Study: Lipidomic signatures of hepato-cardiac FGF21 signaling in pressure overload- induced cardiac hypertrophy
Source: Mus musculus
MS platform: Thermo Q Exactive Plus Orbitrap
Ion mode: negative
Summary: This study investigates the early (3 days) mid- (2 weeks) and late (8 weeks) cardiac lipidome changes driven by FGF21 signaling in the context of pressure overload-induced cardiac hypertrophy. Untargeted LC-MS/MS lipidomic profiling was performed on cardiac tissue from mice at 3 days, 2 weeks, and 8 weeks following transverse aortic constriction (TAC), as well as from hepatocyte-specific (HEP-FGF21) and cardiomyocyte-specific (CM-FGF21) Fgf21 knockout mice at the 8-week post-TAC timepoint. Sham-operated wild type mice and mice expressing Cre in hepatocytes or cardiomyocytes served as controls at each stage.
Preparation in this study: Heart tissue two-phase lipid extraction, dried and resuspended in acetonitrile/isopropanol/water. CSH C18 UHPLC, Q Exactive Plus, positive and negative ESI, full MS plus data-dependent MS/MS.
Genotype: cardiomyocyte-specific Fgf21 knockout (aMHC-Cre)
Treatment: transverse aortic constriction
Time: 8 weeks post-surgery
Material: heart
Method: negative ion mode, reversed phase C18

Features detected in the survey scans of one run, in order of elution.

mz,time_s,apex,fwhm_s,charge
171.0065,1139,8.2e4,12,-
231.0871,1139,8.0e4,9,-
210.1242,1139,7.7e4,10,-
289.0119,1139,7.6e4,53,-
152.9957,1139,7.6e4,23,-
393.0203,1139,7.4e4,13,-
541.0510,1139,7.3e4,11,-
180.9908,1139,7.3e4,16,-
166.0498,1139,7.2e4,45,-
459.0479,1139,6.8e4,12,-
385.0314,1139,6.6e4,15,-
169.0071,1139,6.5e4,191,-
641.0451,1139,6.5e4,32,-
215.1032,1139,6.3e4,9,-
507.0288,1139,6.3e4,9,-
597.0187,1139,6.2e4,39,-
227.0133,1139,6.1e4,15,-
417.0008,1139,6.0e4,17,-
435.0281,1139,6.0e4,10,-
329.0074,1139,6.0e4,6,-
170.8322,1139,2.6e5,4,-
184.0970,1139,2.6e5,9,-
190.0865,1139,2.0e5,8,-
158.9107,1139,1.8e5,4,-
258.1098,1139,1.6e5,6,-
241.1193,1139,1.6e5,8,-
176.9971,1139,1.5e5,5,-
169.8754,1139,1.4e5,2,-
200.1033,1139,1.4e5,9,-
202.9966,1139,1.4e5,3,-
265.1197,1139,1.3e5,10,-
281.0257,1139,9.7e4,9,-
229.1190,1139,9.7e4,29,-
431.0165,1139,9.7e4,13,-
159.0844,1139,9.4e4,48,-
427.0414,1139,9.0e4,21,-
211.1082,1139,8.9e4,10,-
209.0036,1139,8.5e4,16,-
321.0184,1139,8.4e4,15,-
223.0194,1139,8.2e4,66,-
